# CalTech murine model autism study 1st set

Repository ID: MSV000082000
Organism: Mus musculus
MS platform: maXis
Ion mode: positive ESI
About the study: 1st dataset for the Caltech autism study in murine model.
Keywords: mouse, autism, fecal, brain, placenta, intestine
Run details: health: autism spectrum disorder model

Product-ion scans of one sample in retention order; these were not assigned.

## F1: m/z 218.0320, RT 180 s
strong: m/z 195.0192,177.0062,158.9974,116.9842,98.9752
weak: m/z 218.0318,213.0110,208.9628,201.1459,199.9867,197.0805,192.9711,191.9921,191.0055,182.0096,176.9803,173.9807,173.9382,158.0078,157.9751,156.9623,148.9976,146.0722,138.9556,134.9996,132.9580,117.0413,85.9606

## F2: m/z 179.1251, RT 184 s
strong: m/z 179.1259,119.0448,98.9745
weak: m/z 163.1321,153.1350,136.0161,118.9817,116.9873,95.9712

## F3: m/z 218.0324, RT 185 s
strong: m/z 195.0169,191.9913,177.0015,98.9742
weak: m/z 200.0222,198.9254,194.9824,192.9498,176.9573,173.9808,159.0132,158.9932,156.9412,155.9799,150.9708,149.9593,145.0127,139.9882,133.1092,132.9556,116.9850,113.9585

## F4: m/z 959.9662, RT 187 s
strong: m/z 959.9694,957.9961
weak: m/z 957.3159,942.0421,941.4691,926.7211,902.0399,901.9816,899.6375,878.8022,874.7900,858.6550,843.6568,789.4191,774.3045,767.0447,747.5362,731.0496,713.9728,672.7378,628.7838,601.8011,585.1378,583.9861,579.2264,546.8548,507.4969,494.9928,480.6568,469.5347,450.4329,450.1042,369.9307,348.8722,175.0349,134.9905

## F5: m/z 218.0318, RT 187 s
strong: m/z 195.0154,177.0071,174.9871,158.9950,98.9733
weak: m/z 201.0163,198.9810,198.9263,196.9548,194.9358,193.9863,193.0020,187.9290,179.0089,178.9252,173.9847,168.0406,165.0345,163.1156,158.9679,158.0148,157.9758,140.9688,140.0915,139.9979,138.0522,133.9570,116.9820

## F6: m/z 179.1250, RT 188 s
strong: m/z 179.1269,156.9740,119.0478,98.9728
weak: m/z 171.0303,159.9460,155.9774,147.0077,141.9300,139.9918,137.0542,136.9216,116.9858,116.9710,97.9604,91.0461

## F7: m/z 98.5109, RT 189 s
strong: m/z 87.0026,77.9978

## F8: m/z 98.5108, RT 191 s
strong: m/z 96.0060,90.9438,87.0285,87.0007
weak: m/z 88.0034

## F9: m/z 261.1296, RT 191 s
strong: m/z 261.1298,177.0065,140.0034
weak: m/z 244.0942,237.0240,236.9550,234.9503,219.9438,219.0540,219.0155,218.0358,215.0007,202.0628,195.0178,182.9687,177.9506,175.9707,158.9955,158.0119,116.9812,98.9750

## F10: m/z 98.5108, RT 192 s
strong: m/z 87.0024,82.9954,77.9937

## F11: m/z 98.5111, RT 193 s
strong: m/z 87.0044,82.9942,77.9962

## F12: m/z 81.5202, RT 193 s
strong: m/z 79.0165

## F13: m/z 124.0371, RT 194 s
strong: m/z 124.0377
weak: m/z 121.0198,115.9531,113.9646,109.9418,99.9439,83.0829,80.0517

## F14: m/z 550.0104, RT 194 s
strong: m/z 527.9899,527.5068,526.9898,526.5148,525.9975,133.9678
weak: m/z 547.1769,540.4850,538.4959,537.4995,535.1802,531.4956,526.9467,508.9957,507.9028,501.1027,493.2045,492.0603,461.8865,452.9825,446.9780,443.4955,441.9627,437.1321,399.3159,364.0078,360.2506,268.9120,241.0728,238.9452,229.9217,183.9473,157.0185,136.0600,117.9578,74.9320

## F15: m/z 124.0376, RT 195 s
strong: m/z 124.0372
weak: m/z 113.9612,99.9461,97.0266

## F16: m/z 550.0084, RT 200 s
strong: m/z 540.5059,531.5022,526.9894,526.5088,115.9587
weak: m/z 545.9663,542.8917,541.0207,539.0148,537.5081,533.1351,529.4777,527.9979,523.9215,510.9670,497.0529,488.1827,466.8876,462.8257,451.1219,444.5318,439.9126,428.8345,421.3512,419.2219,405.9183,396.9740,322.7966,297.0075,294.8737,283.9399,255.9974,229.9232,205.1220,189.9075,133.9634

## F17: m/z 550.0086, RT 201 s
strong: m/z 538.4971,536.9951,527.5054,526.9921,526.5021,115.9584
weak: m/z 541.0220,540.4911,539.5125,539.0045,531.4893,529.9370,529.0083,528.0395,525.9783,520.0025,518.0014,481.9866,481.8471,480.8351,468.3481,464.9768,453.9364,446.7957,374.7734,295.9679,284.9882,280.8293,259.9768,226.0885,191.9218,152.8576,149.0218,136.0450,131.0025,95.0073

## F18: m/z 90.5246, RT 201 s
strong: m/z 87.0031,79.0162,77.9977
weak: m/z 88.0200,82.9977,81.9631

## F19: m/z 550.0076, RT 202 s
strong: m/z 538.5073,531.5164,527.4975,526.9946
weak: m/z 541.0199,538.0041,532.0017,531.0049,528.9916,528.5195,526.9482,526.5181,526.0089,524.5015,519.5125,500.1523,498.5075,448.3702,435.1081,410.9438,365.0706,362.9298,358.9669,342.9214,321.9224,320.9128,297.1606,272.9160,217.1292,212.9106,149.0154,140.0669,133.9703,131.0033,117.0641,115.9610

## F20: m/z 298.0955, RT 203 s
strong: m/z 298.0979,136.0599
weak: m/z 290.1145,287.1111,286.9179,283.2586,281.2550,275.0713,273.9252,255.0284,238.9705,227.0956,227.0260,221.2221,219.1033,217.0098,208.9427,198.9898,196.9931,188.0957,174.0222,165.1639,165.0310,164.0905,163.0206,158.9695,156.1200,138.0466,117.0680,99.0000,97.0254

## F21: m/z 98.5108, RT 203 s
strong: m/z 96.0076,88.0033,87.0030,86.9838,86.0776

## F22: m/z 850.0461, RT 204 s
strong: m/z 850.0491,809.0085,807.9991
weak: m/z 790.2539,777.9079,773.6613,746.0776,735.5585,718.9104,688.6661,686.8658,675.9567,675.8943,671.7816,669.8612,657.7648,641.8900,620.8787,600.9219,595.1989,563.9694,523.9684,480.0121,466.3357,378.4624,373.0317,349.3588,320.9167,299.9186,258.9620,248.9173,246.9096,236.9613,230.9263,182.9705,175.9861

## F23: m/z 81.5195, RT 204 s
strong: m/z 79.0169
weak: m/z 79.5174,76.5147

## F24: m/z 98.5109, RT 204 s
strong: m/z 96.9954,96.0080,87.0033,77.9979

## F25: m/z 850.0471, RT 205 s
strong: m/z 850.0457,807.9944
weak: m/z 809.0016,807.9155,707.7692,663.1102,555.3771,482.0000,471.9659,451.9431,348.9820,319.9337

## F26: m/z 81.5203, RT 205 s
strong: m/z 79.0177

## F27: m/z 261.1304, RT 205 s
strong: m/z 261.1288,195.0156,177.0014,98.9729
weak: m/z 236.9532,230.2051,220.9410,219.9477,219.0159,215.0179,208.1691,203.0346,196.0210,191.0163,179.1802,178.0144,164.9805,158.9964,146.9845,140.0027,121.9902,115.9727,112.9168

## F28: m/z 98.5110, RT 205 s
strong: m/z 96.0084,87.0011,77.9981

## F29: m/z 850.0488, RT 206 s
strong: m/z 850.0446,808.0031
weak: m/z 810.0027,809.0001,807.9122,695.9589,684.1479,676.0483,675.9925,658.0028,656.9715,655.9850,583.9655,563.9849,563.3993,521.9618,485.0367,391.9041,368.9791,347.9778,285.9309

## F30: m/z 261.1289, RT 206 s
strong: m/z 261.1288,177.0040,158.9968
weak: m/z 250.1455,244.1637,243.0884,219.9847,219.0221,213.0273,203.0425,200.9904,198.9845,197.1317,195.0139,191.0250,189.9318,187.9217,179.0089,178.9197,158.0136,150.0499,139.9999,132.9651,129.1021,117.9275,116.9728,98.9742,91.0508,84.9580

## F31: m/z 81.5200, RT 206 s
strong: m/z 79.0170
weak: m/z 79.1410,78.9916,76.5140

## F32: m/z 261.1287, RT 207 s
strong: m/z 261.1295,195.0181,177.0051,158.9946,98.9748
weak: m/z 258.0245,242.9869,240.9934,238.0172,236.9998,236.9530,221.0365,219.0185,218.9948,218.0311,212.0326,200.9208,194.9428,191.0241,178.0139,158.0201,140.0005,136.0002,134.9962,114.0585

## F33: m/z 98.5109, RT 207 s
strong: m/z 89.9586,88.0029,87.0025,77.9946

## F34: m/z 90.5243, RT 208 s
strong: m/z 88.0224,87.0029
weak: m/z 79.0155,77.9995

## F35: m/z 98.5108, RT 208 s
strong: m/z 87.0044,86.0080,77.9983

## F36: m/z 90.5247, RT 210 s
strong: m/z 87.0041,77.9983
weak: m/z 88.0224,82.9972

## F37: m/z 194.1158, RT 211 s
strong: m/z 194.1143
weak: m/z 173.0971,172.9517,171.9881,168.9868,166.9749,164.9812,163.0718,153.9814,152.9317,151.9365,143.9573,135.0430,133.0827,132.9562,89.0585,83.0598

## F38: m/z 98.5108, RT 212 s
strong: m/z 96.0075,87.0037
weak: m/z 88.0022,77.9978

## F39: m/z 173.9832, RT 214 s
strong: m/z 173.9864,168.9788,168.0043,167.9471,167.0894,157.1450,155.9697,150.9701,150.0171,149.9415,135.0384,133.9617,132.9586,131.9326,112.0191,111.9836,105.0693,90.9450
weak: m/z 170.9545

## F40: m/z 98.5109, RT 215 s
strong: m/z 96.0055,87.0022
weak: m/z 86.0040
